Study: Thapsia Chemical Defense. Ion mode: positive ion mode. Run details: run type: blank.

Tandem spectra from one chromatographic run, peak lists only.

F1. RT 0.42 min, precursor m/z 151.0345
mz         RA
68.9818    1000
58.0657    904
139.9020   207
139.9306   31

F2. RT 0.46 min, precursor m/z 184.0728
mz         RA
56.9413    1000
51.7415    353
70.6477    275
83.4396    183
69.1655    171
83.4175    167
184.0726   105
58.5594    89
56.9704    71
70.6593    43

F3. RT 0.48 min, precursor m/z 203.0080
mz         RA
203.0075   1000
171.0630   411
162.0305   386
160.9643   329
144.0651   183
55.9330    165
161.0308   156
144.1187   15
171.1721   14

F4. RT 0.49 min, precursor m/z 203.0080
mz         RA
52.9473    1000
69.9812    219
59.3447    154
126.2745   56
52.9846    43

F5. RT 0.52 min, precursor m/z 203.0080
mz         RA
168.9211   1000
117.9764   369
85.0127    319
115.0327   202
56.9625    140
168.9460   131
162.8134   75
68.8787    53
168.9684   53
90.0556    45

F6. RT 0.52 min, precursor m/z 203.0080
mz         RA
68.0020    1000
196.7909   149
187.8397   110
68.0434    75

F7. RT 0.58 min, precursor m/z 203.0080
mz         RA
203.0079   1000
171.0630   303
187.0261   122
125.9828   60
98.9552    19
152.1168   11
187.0561   11

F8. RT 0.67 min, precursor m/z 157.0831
mz         RA
42.0348    1000
42.0675    164
71.3668    143
42.0543    137

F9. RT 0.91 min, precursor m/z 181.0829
mz         RA
123.0403   1000
181.0828   955
95.9715    674
121.0058   314
108.9740   193
140.9587   159
96.9705    94
84.9584    73

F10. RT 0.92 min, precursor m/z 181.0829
mz         RA
54.9463    1000
122.9490   947
56.9631    765
80.9735    291
58.9592    265
53.9373    157
123.0078   48

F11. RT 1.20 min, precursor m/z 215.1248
mz         RA
203.8317   1000
73.9429    635
126.1285   497
137.0194   465
137.9637   435
84.9590    317
140.9145   222
96.9616    149
98.0573    130
84.9744    76
137.0386   64
73.9715    43
126.1572   31

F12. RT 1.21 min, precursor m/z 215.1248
mz         RA
84.9588    1000
96.9258    938
56.9343    489
97.9622    478
111.8894   259
57.0748    188
57.0200    160
155.0465   133
100.9315   130
55.9327    124
96.9548    112
97.9750    98
98.0159    35
85.0094    32
